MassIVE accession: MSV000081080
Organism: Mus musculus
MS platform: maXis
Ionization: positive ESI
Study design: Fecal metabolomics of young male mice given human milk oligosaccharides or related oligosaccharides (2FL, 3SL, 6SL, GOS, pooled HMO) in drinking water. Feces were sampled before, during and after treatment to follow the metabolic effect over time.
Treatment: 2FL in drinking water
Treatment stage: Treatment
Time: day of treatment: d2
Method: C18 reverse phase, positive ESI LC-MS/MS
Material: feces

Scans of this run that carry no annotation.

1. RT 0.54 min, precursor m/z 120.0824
120.0814:31 118.0647:23 117.0560:5 116.9708:5 106.0761:7 105.0543:16 104.0770:5 104.0563:12 103.0551:100 102.0485:26 94.0659:5 93.0608:7 92.0590:6 91.0551:51 90.9589:5 80.0542:7 78.9853:6 78.0446:5 77.0395:14 76.0831:4 49.9925:5 49.0315:4 47.0038:5

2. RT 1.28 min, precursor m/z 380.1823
356.8881:15 355.8785:15 347.1312:16 331.2150:32 319.9081:17 313.1999:28 278.0659:17 277.1319:22 246.1052:21 244.1646:17 234.9071:19 216.1003:17 211.0980:15 208.1518:21 207.1513:20 205.0351:15 193.0780:17 184.0753:21 181.0843:16 176.0715:16 172.0965:16 171.0627:16 168.0625:21 139.0956:17 121.0658:20 120.0806:100 110.0721:39 102.0560:18

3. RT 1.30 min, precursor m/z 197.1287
195.0859:9 192.9903:11 176.9801:15 175.9902:20 174.9846:100 173.9452:13 173.0732:10 168.0806:8 167.0846:8 158.9724:17 157.9601:10 156.9727:61 151.0459:11 140.9589:9 139.0728:12 138.9633:27 134.9466:9 132.0860:10 125.9721:9 122.9647:8 120.9528:38 117.0697:10 116.0459:9 109.9603:9 103.0836:9 98.9756:10 95.0673:8 83.0722:11

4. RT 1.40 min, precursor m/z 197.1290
194.9891:15 192.9920:21 178.9200:18 177.9799:13 174.9808:100 170.9672:16 160.0802:15 158.9704:21 157.9594:14 156.9680:83 146.0260:12 138.9600:35 137.0842:12 137.0051:12 134.0948:29 132.0799:21 131.0447:12 130.0679:24 122.9934:12 120.9520:53 118.0763:16 116.9321:16 110.0332:13 108.0673:17 106.9933:15 98.9380:12 98.0620:13 78.9836:13

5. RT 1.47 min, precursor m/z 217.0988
213.9387:5 212.9565:4 203.9339:7 194.9426:18 188.9432:5 187.1232:5 186.9276:7 175.9357:6 174.9851:4 160.9164:5 156.9616:4 146.0616:6 145.0835:24 144.1248:5 144.0801:100 143.0744:38 138.0192:5 134.0682:4 130.0646:9 128.1053:5 128.0618:5 127.0275:5 117.0687:7 115.0566:6 104.0588:5 103.0534:13 98.9717:5 95.0867:5

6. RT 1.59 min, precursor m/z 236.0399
231.9683:8 224.0218:9 220.0279:22 218.0092:8 210.0431:9 210.0162:8 206.0113:8 202.0177:18 200.0036:10 198.9293:10 192.0334:10 190.0470:9 190.0162:9 184.0064:11 175.9794:10 174.0247:9 173.1106:9 172.0048:8 163.0610:14 162.0556:100 148.0429:15 146.0606:14 144.0450:33 141.0696:8 134.0607:25 133.0589:11 123.0441:11 116.0504:28

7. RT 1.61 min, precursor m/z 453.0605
453.0575:15 300.0374:12 289.0536:7 286.0154:6 283.0324:11 282.0288:100 273.0210:16 270.0289:6 265.0208:7 264.0177:93 256.0483:18 254.0314:12 252.0185:8 247.0098:7 246.0090:41 245.1808:8 244.0795:11 243.0384:8 238.0395:16 231.0506:6 230.0412:13 224.0238:10 220.0276:17 210.0447:6 208.0614:7 206.0181:6 163.0607:7 162.0550:33

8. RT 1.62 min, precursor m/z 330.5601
283.0314:4 282.0288:31 265.0187:3 264.0186:24 256.0480:8 254.0340:9 246.0072:18 238.0385:10 236.0234:8 224.0228:6 221.0333:3 220.0279:14 218.0121:6 215.9954:4 210.0442:5 208.0595:3 206.0134:8 202.0172:21 200.0021:6 192.0331:7 190.0506:6 184.0063:5 174.0239:5 163.0588:11 162.0558:100 144.0460:8 134.0603:5 116.0506:5

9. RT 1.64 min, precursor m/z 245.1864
242.0355:4 238.0392:15 237.0301:5 236.0231:13 234.0051:3 228.0534:3 224.0243:13 220.0293:18 218.0125:7 210.0453:10 208.0261:4 206.0125:20 202.0186:19 201.0062:3 200.0031:8 192.0335:11 190.0192:4 184.0074:11 174.0231:6 172.0065:6 163.0581:6 162.0559:100 144.0452:22 136.0773:4 134.0600:9 116.0509:10 87.0969:3 86.0969:7

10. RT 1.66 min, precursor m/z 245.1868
238.0391:18 236.0219:11 228.0555:4 224.0238:12 220.0278:25 218.0142:9 215.9962:4 210.0448:8 208.0287:5 207.0211:3 206.0130:17 202.0182:21 200.0031:6 192.0334:12 190.0177:6 184.0080:8 174.0222:4 172.0056:5 163.0578:6 162.0558:100 148.0375:5 145.0496:3 144.0449:32 136.0768:4 134.0600:7 116.0503:11 110.0604:5 86.0971:24

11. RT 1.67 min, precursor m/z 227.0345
224.0239:15 223.0156:9 220.0272:18 218.0107:9 210.0435:14 208.0273:15 206.0143:8 202.0185:28 200.0023:22 192.0341:12 190.0180:13 189.0105:5 184.0072:9 178.9898:7 174.9837:11 174.0203:13 173.0124:5 172.0068:18 163.0584:8 162.0551:100 156.9732:13 144.0453:33 138.9640:9 134.0620:17 117.0539:6 116.0491:42 91.0551:7 89.0378:5

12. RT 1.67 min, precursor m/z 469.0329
469.0266:41 423.0288:78 399.0617:77 398.0538:28 397.0483:100 389.0054:25 381.0521:34 379.0379:56 378.0304:33 377.0239:30 353.0569:38 282.0275:57 277.1154:29 265.9779:26 264.0193:44 262.1169:31 247.9621:29 246.0050:48 233.9530:44 230.0431:43 227.0702:26 219.9681:34 188.0710:48 162.0565:55 146.0615:43 141.0649:29 110.0740:42 84.0835:26

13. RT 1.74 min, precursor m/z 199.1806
194.9957:15 176.9780:77 175.0246:11 174.9829:100 159.1007:11 158.9701:16 156.9696:48 150.0044:12 147.0680:12 144.0579:15 140.9582:40 139.0205:14 138.9617:51 135.0597:13 134.9433:21 132.0662:12 122.9543:13 120.9530:78 117.9370:11 116.9772:12 114.0596:14 107.0673:12 106.9931:11 102.0488:12 96.0721:11 88.9790:14 78.9906:16 53.9473:11

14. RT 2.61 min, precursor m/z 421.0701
307.1556:24 267.0400:21 266.0330:100 257.1023:21 248.0248:58 244.1211:22 231.0153:25 230.0111:85 222.0356:21 213.1247:22 205.1586:20 204.0309:28 202.0202:22 200.1284:20 198.0877:22 193.1333:27 184.0071:21 182.0854:21 174.0606:28 172.1052:22 146.0584:46 137.0788:22 136.0806:31 130.0845:21 129.1043:21 116.0698:20 114.0989:31 110.0723:41

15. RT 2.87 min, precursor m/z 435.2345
435.2338:80 376.1849:49 375.2004:35 238.1158:31 227.1156:36 210.0906:57 207.1118:47 201.1271:36 200.1404:45 183.1484:33 183.1174:33 182.0939:100 178.0881:35 175.1186:43 165.0549:34 164.0681:49 156.0754:31 150.0904:38 147.1118:31 141.1011:41 136.0757:35 130.0651:39 129.1039:38 120.0827:62 116.0714:33 110.0718:48 95.0566:31 86.0971:57

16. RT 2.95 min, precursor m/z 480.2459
480.2436:100 343.1551:12 288.1156:17 276.1241:13 270.1188:13 252.1361:14 237.1364:14 209.1385:12 205.0675:14 201.0560:13 200.1075:13 188.1106:13 181.1365:12 181.0464:14 171.0783:13 169.1047:13 166.0887:19 155.0844:15 152.0714:13 148.1155:15 147.0807:15 136.0784:23 130.0615:13 127.0392:16 125.0713:14 120.0796:33 110.0708:39 86.0955:24

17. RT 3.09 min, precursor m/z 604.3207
604.3203:59 550.2877:51 532.2853:20 521.2830:42 520.2811:72 487.1936:21 454.2690:38 420.2475:19 384.2269:22 366.2143:22 277.1946:22 275.1734:38 255.1101:21 249.1187:21 244.1301:25 237.1320:27 234.1303:20 229.1526:27 220.1350:25 216.1221:34 215.1386:29 207.1218:19 206.1180:100 198.1107:32 180.1036:26 159.0957:24 156.0784:19 150.0922:44

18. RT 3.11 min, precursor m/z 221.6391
208.1233:1 207.1199:3 206.1181:18 162.0581:1 149.0606:2 130.0764:2 121.0647:7 112.1122:2 108.0536:11 107.0499:100 100.0749:4 93.0667:1 91.0538:1 78.9428:1 77.0396:2

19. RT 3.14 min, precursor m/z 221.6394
220.1290:3 216.0268:4 209.0522:4 207.1219:9 206.1169:16 203.0734:4 172.1131:4 167.0897:4 163.1279:4 152.0027:3 148.1137:4 141.0267:3 135.0446:4 134.9419:3 127.0551:3 124.0450:3 121.0685:5 120.9537:3 115.0518:4 109.0553:7 108.0536:11 107.0796:3 107.0492:100 105.0670:4 104.0527:3 103.0533:4 100.0796:4 81.0713:3

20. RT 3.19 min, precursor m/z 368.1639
366.1776:45 294.1539:29 255.0744:33 246.1610:32 224.0961:37 217.0869:36 207.1488:36 195.0901:48 186.0942:36 181.1017:33 175.0864:40 173.1254:49 168.0986:35 166.1326:38 164.0698:29 162.0917:38 151.0865:29 148.0803:29 147.0695:36 136.0773:87 130.0642:39 120.0798:100 117.0783:31 116.0708:29 110.0691:61 108.0805:32 86.0982:35 84.0816:72

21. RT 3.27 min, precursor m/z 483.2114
483.2069:100 481.3008:8 465.1951:8 357.1979:7 356.1525:7 333.1685:7 331.1617:36 289.1747:9 229.1552:12 215.1367:7 187.1125:11 176.0919:12 174.0970:7 168.0635:7 165.1042:8 159.0910:10 158.0845:10 155.0829:13 146.0961:8 138.0963:12 136.0784:11 130.0845:12 128.0737:8 120.0807:11 116.0683:15 114.0926:7 110.0725:10 84.0819:7

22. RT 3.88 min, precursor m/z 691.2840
691.2815:100 689.3015:5 688.2879:5 618.2235:4 550.2180:4 534.2174:4 528.2410:4 477.2016:4 469.1905:5 465.1991:4 463.1823:5 422.2100:4 367.2373:5 310.1733:4 302.0985:5 263.1436:4 261.1606:4 261.1261:4 231.1201:4 226.0868:5 213.0865:6 207.1111:6 195.0665:6 180.1025:4 157.1011:6 129.1031:9 120.0821:7 116.0714:4

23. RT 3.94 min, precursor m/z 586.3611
584.3030:4 584.2395:9 424.1415:4 333.0583:5 303.1769:4 302.1484:4 282.1548:6 276.1885:5 263.1425:4 249.1052:5 248.1131:13 247.1113:100 242.1575:4 229.1546:5 228.1801:7 227.1743:47 200.1846:8 199.1810:43 191.1173:4 186.0775:4 183.1488:6 171.0928:5 154.0856:5 150.0598:8 131.0856:4 120.0825:4 116.0727:6 86.0972:14

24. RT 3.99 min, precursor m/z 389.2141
389.2148:61 387.2015:12 355.1114:7 343.1723:7 327.1274:7 321.1480:9 318.1967:21 317.1942:100 313.1067:9 295.0893:7 291.1414:10 285.1130:9 281.0776:8 262.1029:8 259.0953:9 233.1651:18 209.1214:7 197.1294:7 189.0514:7 162.1015:7 157.0314:7 149.0633:7 145.9612:7 140.1174:6 122.0692:7 120.0819:33 111.0805:8 107.0502:8

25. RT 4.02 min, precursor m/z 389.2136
389.2120:89 387.2259:16 355.1703:17 331.2118:22 325.1043:29 318.1955:22 317.1935:100 298.1640:16 295.0905:19 286.1102:27 285.1124:91 283.0953:30 267.1024:26 264.1139:17 263.0771:21 254.0899:29 253.0874:36 239.0686:19 238.0645:21 225.0917:36 221.0615:30 203.0703:19 181.1313:18 175.0748:22 161.0610:62 131.0721:21 130.0648:19 120.0820:28

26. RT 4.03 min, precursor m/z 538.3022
503.2588:2 502.2541:2 498.3292:2 423.2369:4 321.1337:3 282.1613:2 281.1631:2 277.1725:4 276.1703:18 249.1800:25 248.1762:100 229.1539:3 220.1057:3 217.1327:2 207.1596:2 206.0535:2 183.0627:2 182.1001:4 181.0985:35 167.0849:2 164.0901:11 163.0883:41 162.1004:2 156.0769:3 148.0050:3 129.1046:3 120.0800:3 116.0710:2

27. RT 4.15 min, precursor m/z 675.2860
675.2892:100 673.3841:12 673.3076:10 672.3474:13 672.3042:13 656.1864:9 633.2936:8 557.2374:8 555.2526:10 554.2388:7 552.2292:10 538.2377:16 537.2332:20 536.2338:57 500.1963:9 493.1953:8 480.2802:8 466.7089:7 424.3692:8 387.2515:7 351.1857:8 339.2072:9 306.1504:7 229.1584:9 213.1565:8 183.1513:9 129.1043:15 120.0821:11

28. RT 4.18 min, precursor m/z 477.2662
477.2656:88 475.2718:7 435.1632:9 407.2491:7 406.2493:19 405.2453:100 387.2079:7 384.1868:8 369.1890:10 360.1062:7 353.8188:8 351.1849:18 343.2088:7 335.1652:9 309.1726:10 303.1170:9 291.0841:10 275.2058:10 256.1427:7 247.0878:16 229.0771:15 222.0830:10 211.0612:8 201.0703:7 158.0976:9 136.0723:7 120.0795:13 116.0673:8

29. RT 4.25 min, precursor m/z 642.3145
642.3131:100 545.3001:9 544.2512:9 543.2560:27 542.3071:8 542.2512:59 518.2460:9 511.6642:7 507.2400:8 485.2451:9 481.1549:8 450.2145:13 439.7447:7 434.4083:8 430.7615:8 318.1860:8 313.1871:8 295.1140:10 213.1201:10 210.0537:11 202.0893:10 200.0975:7 198.1326:12 187.1420:9 180.0972:10 159.0948:12 111.0470:8 110.0771:15

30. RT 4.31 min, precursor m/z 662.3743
543.2537:18 542.2478:35 402.2498:12 401.2542:13 400.2475:44 373.2490:12 372.2504:50 370.1969:11 356.2200:14 354.2381:20 296.1487:18 293.1511:12 289.1492:14 286.1760:18 269.1557:14 263.1385:32 260.1627:14 259.1649:100 258.1698:21 244.1325:15 242.1033:11 215.1457:12 213.1594:24 159.1194:12 159.0946:14 129.1077:15 120.0826:18 116.0726:13
